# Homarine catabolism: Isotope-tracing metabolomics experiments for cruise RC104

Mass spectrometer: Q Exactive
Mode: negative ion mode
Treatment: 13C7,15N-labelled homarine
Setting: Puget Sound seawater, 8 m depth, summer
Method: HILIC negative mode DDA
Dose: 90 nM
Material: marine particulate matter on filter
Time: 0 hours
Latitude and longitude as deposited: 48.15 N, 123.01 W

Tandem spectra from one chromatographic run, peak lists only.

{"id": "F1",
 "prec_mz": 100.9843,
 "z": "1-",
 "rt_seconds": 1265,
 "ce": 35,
 "mz_values": [56.9946, 58.0286, 60.9918, 66.0254, 69.9594, 74.9926, 75.0435, 75.9307, 84.0283],
 "intensity_values": [42, 80, 41, 16, 15, 100, 15, 14, 15]}

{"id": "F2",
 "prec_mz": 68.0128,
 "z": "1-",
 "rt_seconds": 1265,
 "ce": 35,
 "mz_values": [50.0024, 65.9973, 68.0129],
 "intensity_values": [37, 3, 100]}

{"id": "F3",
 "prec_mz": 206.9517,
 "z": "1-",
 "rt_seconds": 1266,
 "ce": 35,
 "mz_values": [74.9925, 132.9833, 188.9410, 206.9518],
 "intensity_values": [1, 6, 1, 100]}

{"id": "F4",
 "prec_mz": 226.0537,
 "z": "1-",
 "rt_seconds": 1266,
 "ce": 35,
 "mz_values": [57.0334, 64.9690, 74.9925, 92.0493, 93.0334, 141.0005, 146.0348, 156.0116, 156.0553, 172.0507, 199.0619, 212.9440, 226.0539],
 "intensity_values": [86, 3, 3, 11, 3, 29, 2, 100, 2, 3, 6, 2, 56]}

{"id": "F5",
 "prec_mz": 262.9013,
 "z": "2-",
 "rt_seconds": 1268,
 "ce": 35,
 "mz_values": [60.9919, 74.9926, 222.9144, 225.9420, 236.9214, 245.9385, 249.9111, 250.4124, 258.4293, 258.9280, 271.4191, 271.9190, 280.9208, 306.9003],
 "intensity_values": [19, 42, 21, 18, 38, 25, 92, 23, 52, 100, 24, 36, 23, 21]}

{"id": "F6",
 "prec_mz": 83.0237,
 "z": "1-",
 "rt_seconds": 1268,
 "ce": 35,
 "mz_values": [65.0132, 65.9972, 68.0004, 83.0238],
 "intensity_values": [2, 1, 1, 100]}

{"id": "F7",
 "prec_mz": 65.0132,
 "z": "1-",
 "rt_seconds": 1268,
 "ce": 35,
 "mz_values": [64.0055, 65.0133],
 "intensity_values": [2, 100]}

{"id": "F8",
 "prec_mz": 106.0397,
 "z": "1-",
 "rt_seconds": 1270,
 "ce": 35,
 "mz_values": [52.9230, 64.0180, 65.0133, 73.9271, 74.0093, 80.0908, 95.9718, 106.0398],
 "intensity_values": [1, 11, 16, 1, 1, 1, 1, 100]}

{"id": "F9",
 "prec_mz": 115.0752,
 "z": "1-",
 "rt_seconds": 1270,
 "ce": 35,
 "mz_values": [59.0127, 63.9639, 71.0126, 71.0491, 73.0395, 74.9925, 75.9809, 89.0133, 97.0285, 115.0753],
 "intensity_values": [4, 4, 5, 22, 32, 47, 5, 14, 5, 100]}

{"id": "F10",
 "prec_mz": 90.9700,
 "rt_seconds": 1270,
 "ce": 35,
 "mz_values": [50.0024, 50.9367, 59.9661, 64.0181, 65.0133, 74.9895, 83.9566, 90.9701],
 "intensity_values": [10, 1, 1, 2, 1, 12, 1, 100]}

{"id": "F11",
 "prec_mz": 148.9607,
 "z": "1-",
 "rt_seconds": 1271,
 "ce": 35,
 "mz_values": [65.9973, 74.9925, 75.9933, 106.0398, 122.0348, 148.9609],
 "intensity_values": [1, 59, 2, 5, 2, 100]}

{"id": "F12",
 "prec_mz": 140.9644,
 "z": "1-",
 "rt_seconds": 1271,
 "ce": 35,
 "mz_values": [63.9612, 74.9926, 99.0551, 114.0085, 140.9647],
 "intensity_values": [7, 100, 3, 3, 2]}

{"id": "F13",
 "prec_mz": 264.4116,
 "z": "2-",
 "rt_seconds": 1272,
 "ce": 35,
 "mz_values": [216.4375, 224.9426, 225.4427, 225.9417, 237.9321, 238.4324, 238.9313, 250.9104, 250.9234, 251.4223, 251.9208, 259.9267, 290.9219, 308.9327],
 "intensity_values": [43, 56, 61, 81, 75, 84, 55, 36, 45, 69, 36, 49, 100, 65]}

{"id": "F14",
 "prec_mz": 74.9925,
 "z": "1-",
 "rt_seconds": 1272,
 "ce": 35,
 "mz_values": [74.9925],
 "intensity_values": [100]}

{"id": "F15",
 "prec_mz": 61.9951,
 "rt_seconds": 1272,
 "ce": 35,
 "mz_values": [60.9919, 61.9871, 61.9952],
 "intensity_values": [1, 100, 51]}

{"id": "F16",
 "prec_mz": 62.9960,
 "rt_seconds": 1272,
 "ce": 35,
 "mz_values": [60.9919, 62.9961],
 "intensity_values": [1, 100]}

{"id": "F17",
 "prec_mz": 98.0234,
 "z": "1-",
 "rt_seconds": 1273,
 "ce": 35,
 "mz_values": [51.0318, 66.0085, 70.0286, 72.9168, 72.9201, 76.9236, 80.0128, 80.0242, 98.0235],
 "intensity_values": [1, 4, 2, 1, 2, 1, 2, 4, 100]}

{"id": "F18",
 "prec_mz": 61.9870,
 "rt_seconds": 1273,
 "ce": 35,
 "mz_values": [60.9919, 61.9871, 61.9952],
 "intensity_values": [1, 100, 50]}

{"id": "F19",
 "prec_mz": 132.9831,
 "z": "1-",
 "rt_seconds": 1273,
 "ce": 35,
 "mz_values": [65.0132, 65.9973, 67.0289, 68.0241, 68.0322, 74.9925, 81.0445, 82.0399, 91.0289, 92.0241, 92.0322, 93.0001, 106.0399, 132.9832],
 "intensity_values": [4, 1, 1, 1, 1, 8, 1, 1, 4, 1, 1, 3, 3, 100]}

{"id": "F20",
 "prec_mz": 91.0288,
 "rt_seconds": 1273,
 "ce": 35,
 "mz_values": [50.0024, 59.9661, 64.0181, 65.0133, 74.9895, 80.0465, 91.0289],
 "intensity_values": [22, 3, 3, 2, 25, 2, 100]}

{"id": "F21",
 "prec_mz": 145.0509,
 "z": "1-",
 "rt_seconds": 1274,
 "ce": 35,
 "mz_values": [64.0181, 65.0133, 77.0133, 90.0085, 91.0289, 101.0594, 104.0242, 118.0399, 145.0509],
 "intensity_values": [5, 6, 9, 2, 4, 3, 3, 100, 41]}

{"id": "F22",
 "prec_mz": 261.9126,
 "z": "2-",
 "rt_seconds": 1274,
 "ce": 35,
 "mz_values": [74.9925, 219.1097, 222.9432, 224.9420, 225.4427, 231.9489, 235.9331, 244.9389, 248.9234, 257.9284, 258.4291, 261.9131, 270.9185, 271.4178],
 "intensity_values": [29, 22, 16, 19, 11, 20, 23, 19, 23, 100, 34, 82, 40, 19]}

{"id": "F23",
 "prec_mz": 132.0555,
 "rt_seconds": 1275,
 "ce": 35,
 "mz_values": [50.0024, 58.0285, 64.0180, 65.0133, 67.0289, 74.9926, 77.0133, 81.0446, 90.0166, 91.0290, 105.0447, 106.0399, 132.0557],
 "intensity_values": [5, 2, 6, 12, 62, 8, 2, 15, 3, 100, 29, 2, 90]}

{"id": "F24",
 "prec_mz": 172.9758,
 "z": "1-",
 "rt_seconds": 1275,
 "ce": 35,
 "mz_values": [65.0133, 74.9926, 81.0445, 90.9701, 91.0289, 119.0240, 131.0352, 132.0557, 132.9833, 146.0349, 146.0716, 154.9467, 154.9588, 172.9761],
 "intensity_values": [9, 51, 4, 13, 7, 7, 4, 13, 100, 12, 4, 5, 21, 89]}

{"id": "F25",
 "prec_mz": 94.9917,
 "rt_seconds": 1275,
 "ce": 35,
 "mz_values": [68.0130, 76.9688, 94.9918],
 "intensity_values": [3, 100, 63]}

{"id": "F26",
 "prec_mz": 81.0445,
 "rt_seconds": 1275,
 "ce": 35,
 "mz_values": [64.0181, 65.0133, 81.0446],
 "intensity_values": [6, 17, 100]}

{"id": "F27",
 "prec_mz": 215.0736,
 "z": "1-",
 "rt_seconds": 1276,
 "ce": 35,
 "mz_values": [65.9570, 66.9648, 92.0493, 93.0526, 132.9832, 142.9963, 143.9997, 144.0080, 147.0998, 148.9609, 149.1155, 174.9403, 192.9508, 215.0735],
 "intensity_values": [11, 23, 4, 4, 3, 4, 6, 4, 9, 20, 13, 4, 3, 100]}

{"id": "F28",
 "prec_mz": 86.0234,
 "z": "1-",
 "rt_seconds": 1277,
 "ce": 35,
 "mz_values": [68.0129, 72.9244, 72.9450, 86.0235],
 "intensity_values": [5, 4, 4, 100]}

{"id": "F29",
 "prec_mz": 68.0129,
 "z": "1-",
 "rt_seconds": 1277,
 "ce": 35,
 "mz_values": [50.0024, 65.9973, 68.0129],
 "intensity_values": [32, 3, 100]}

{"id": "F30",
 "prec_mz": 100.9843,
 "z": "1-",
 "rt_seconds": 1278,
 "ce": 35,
 "mz_values": [52.0716, 52.9195, 56.9946, 58.0285, 60.9919, 66.8812, 72.8764, 74.9926, 76.0507, 96.0771],
 "intensity_values": [14, 14, 45, 97, 35, 15, 18, 100, 15, 18]}

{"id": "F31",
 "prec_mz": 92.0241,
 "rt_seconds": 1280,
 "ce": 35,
 "mz_values": [50.0024, 65.0133, 92.0242],
 "intensity_values": [8, 100, 64]}

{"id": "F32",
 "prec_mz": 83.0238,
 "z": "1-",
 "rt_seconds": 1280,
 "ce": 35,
 "mz_values": [56.0004, 65.0133, 65.9973, 68.0004, 83.0238],
 "intensity_values": [1, 2, 1, 1, 100]}

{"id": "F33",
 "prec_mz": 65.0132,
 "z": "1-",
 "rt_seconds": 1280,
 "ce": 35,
 "mz_values": [64.0055, 65.0133],
 "intensity_values": [2, 100]}

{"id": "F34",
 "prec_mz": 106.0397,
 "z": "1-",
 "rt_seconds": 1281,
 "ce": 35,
 "mz_values": [64.0180, 65.0133, 79.0289, 106.0398],
 "intensity_values": [11, 14, 1, 100]}

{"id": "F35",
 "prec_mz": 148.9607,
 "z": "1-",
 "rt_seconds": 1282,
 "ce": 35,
 "mz_values": [65.0133, 65.9973, 74.9926, 75.9933, 106.0398, 107.0239, 122.0347, 148.9609],
 "intensity_values": [2, 1, 59, 2, 5, 1, 1, 100]}

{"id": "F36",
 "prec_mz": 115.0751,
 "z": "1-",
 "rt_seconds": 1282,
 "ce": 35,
 "mz_values": [50.9885, 64.0180, 71.0126, 71.0491, 73.0396, 74.9926, 87.0121, 89.0133, 115.0753],
 "intensity_values": [4, 5, 5, 18, 28, 39, 3, 4, 100]}

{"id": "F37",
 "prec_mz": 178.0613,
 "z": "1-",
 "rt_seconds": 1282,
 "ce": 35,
 "mz_values": [61.9872, 65.0133, 81.0445, 82.0399, 97.0396, 106.0398, 109.0397, 119.0240, 135.0555, 136.0508, 137.0347, 148.0510, 151.0508, 178.0618],
 "intensity_values": [52, 29, 28, 46, 38, 31, 36, 48, 34, 59, 33, 30, 50, 100]}

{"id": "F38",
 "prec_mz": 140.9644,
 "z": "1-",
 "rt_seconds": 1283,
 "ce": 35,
 "mz_values": [63.9612, 74.9926, 99.0551, 114.0085],
 "intensity_values": [6, 100, 4, 2]}

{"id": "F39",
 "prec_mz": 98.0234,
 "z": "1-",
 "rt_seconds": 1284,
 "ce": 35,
 "mz_values": [55.9388, 66.0085, 70.0285, 70.0421, 80.0129, 81.0867, 98.0235],
 "intensity_values": [1, 3, 4, 2, 2, 2, 100]}

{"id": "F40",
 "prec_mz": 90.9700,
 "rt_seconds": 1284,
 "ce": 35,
 "mz_values": [50.0024, 59.9661, 64.0180, 69.9161, 69.9639, 69.9859, 74.9895, 87.9685, 90.9701],
 "intensity_values": [9, 1, 1, 1, 1, 1, 12, 1, 100]}

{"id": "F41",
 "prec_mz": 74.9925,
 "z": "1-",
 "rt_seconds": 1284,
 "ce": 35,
 "mz_values": [74.9925],
 "intensity_values": [100]}

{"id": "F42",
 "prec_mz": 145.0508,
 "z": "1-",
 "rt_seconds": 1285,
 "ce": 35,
 "mz_values": [50.0024, 64.0181, 65.0133, 77.0133, 83.0491, 90.0085, 91.0290, 104.0242, 105.0322, 118.0399, 145.0509],
 "intensity_values": [2, 2, 8, 11, 3, 2, 3, 3, 3, 100, 46]}

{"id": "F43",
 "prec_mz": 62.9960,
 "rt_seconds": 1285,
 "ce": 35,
 "mz_values": [62.9961],
 "intensity_values": [100]}

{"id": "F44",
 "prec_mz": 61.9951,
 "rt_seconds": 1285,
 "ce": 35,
 "mz_values": [60.9919, 61.9872, 61.9952],
 "intensity_values": [1, 100, 51]}

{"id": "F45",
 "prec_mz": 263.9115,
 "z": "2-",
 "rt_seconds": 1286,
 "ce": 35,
 "mz_values": [202.9472, 215.9369, 224.9423, 225.4426, 228.9270, 237.9208, 237.9323, 246.9376, 250.9106, 250.9236, 251.4229, 259.4286, 259.9270, 263.9119],
 "intensity_values": [22, 47, 100, 27, 24, 31, 86, 23, 42, 74, 26, 43, 68, 23]}

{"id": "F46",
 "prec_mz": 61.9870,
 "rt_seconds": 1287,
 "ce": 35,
 "mz_values": [60.9919, 61.9871, 61.9952],
 "intensity_values": [1, 100, 51]}

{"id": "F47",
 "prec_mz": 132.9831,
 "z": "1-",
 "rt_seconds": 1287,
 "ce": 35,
 "mz_values": [64.0180, 65.0133, 65.9973, 67.0289, 74.9926, 81.0447, 82.0397, 91.0289, 92.0241, 92.0322, 93.0000, 105.0446, 106.0399, 132.9833],
 "intensity_values": [1, 3, 1, 1, 9, 1, 1, 4, 1, 1, 3, 1, 4, 100]}

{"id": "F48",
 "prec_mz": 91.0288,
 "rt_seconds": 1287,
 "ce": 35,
 "mz_values": [50.0024, 59.9661, 64.0181, 65.0134, 74.9895, 91.0289],
 "intensity_values": [26, 2, 3, 3, 23, 100]}

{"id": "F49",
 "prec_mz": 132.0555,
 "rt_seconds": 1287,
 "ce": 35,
 "mz_values": [50.0024, 64.0180, 65.0133, 67.0289, 74.9926, 77.0132, 81.0446, 90.0166, 90.0335, 91.0289, 93.0000, 105.0446, 106.0396, 132.0556],
 "intensity_values": [5, 6, 15, 73, 11, 3, 19, 3, 2, 100, 3, 32, 3, 91]}

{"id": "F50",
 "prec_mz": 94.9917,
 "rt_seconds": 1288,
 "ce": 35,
 "mz_values": [68.0129, 76.9688, 94.9917],
 "intensity_values": [3, 100, 64]}

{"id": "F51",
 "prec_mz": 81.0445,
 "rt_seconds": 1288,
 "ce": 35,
 "mz_values": [63.9613, 64.0180, 65.0133, 65.0419, 81.0445],
 "intensity_values": [1, 5, 15, 1, 100]}

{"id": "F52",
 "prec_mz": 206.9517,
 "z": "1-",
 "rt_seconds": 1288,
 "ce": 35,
 "mz_values": [74.9926, 132.9833, 188.9411, 206.9519],
 "intensity_values": [1, 7, 1, 100]}

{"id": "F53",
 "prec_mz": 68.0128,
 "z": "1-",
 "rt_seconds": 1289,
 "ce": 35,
 "mz_values": [50.0024, 65.9973, 68.0129],
 "intensity_values": [33, 3, 100]}

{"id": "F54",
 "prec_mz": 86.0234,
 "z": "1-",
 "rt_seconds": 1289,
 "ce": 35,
 "mz_values": [59.1261, 60.0916, 61.5747, 65.6545, 67.0021, 67.7269, 69.6997, 70.5892, 72.7657, 72.7785, 73.3456, 86.0235],
 "intensity_values": [3, 3, 3, 3, 3, 3, 3, 3, 3, 3, 3, 100]}

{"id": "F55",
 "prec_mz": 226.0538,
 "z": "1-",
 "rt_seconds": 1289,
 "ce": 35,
 "mz_values": [57.0334, 64.9690, 74.9926, 92.0493, 93.0334, 130.0398, 141.0005, 156.0115, 172.0506, 199.0620, 212.9446, 226.0539],
 "intensity_values": [87, 2, 5, 12, 5, 2, 30, 100, 2, 5, 3, 59]}

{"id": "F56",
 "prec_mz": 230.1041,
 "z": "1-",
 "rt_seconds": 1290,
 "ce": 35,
 "mz_values": [74.9925, 75.9933, 76.9900, 106.0397, 107.0600, 161.0822, 190.9743, 203.9359, 203.9460, 207.9486, 216.9249, 216.9421, 225.9413, 230.1044],
 "intensity_values": [89, 20, 30, 19, 16, 16, 100, 30, 28, 23, 39, 48, 59, 33]}

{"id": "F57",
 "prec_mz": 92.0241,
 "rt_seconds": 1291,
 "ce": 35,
 "mz_values": [50.0024, 51.0057, 65.0133, 92.0242],
 "intensity_values": [7, 2, 100, 57]}

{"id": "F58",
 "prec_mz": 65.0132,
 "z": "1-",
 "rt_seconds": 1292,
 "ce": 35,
 "mz_values": [64.0054, 65.0133],
 "intensity_values": [2, 100]}

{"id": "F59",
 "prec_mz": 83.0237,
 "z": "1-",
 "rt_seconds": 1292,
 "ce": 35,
 "mz_values": [56.0004, 65.0133, 65.9973, 68.0004, 83.0239],
 "intensity_values": [1, 2, 1, 1, 100]}

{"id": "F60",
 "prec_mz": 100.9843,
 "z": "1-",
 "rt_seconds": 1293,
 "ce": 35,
 "mz_values": [56.9946, 57.0334, 58.0285, 60.9917, 74.9926, 97.1297],
 "intensity_values": [75, 16, 86, 18, 100, 13]}
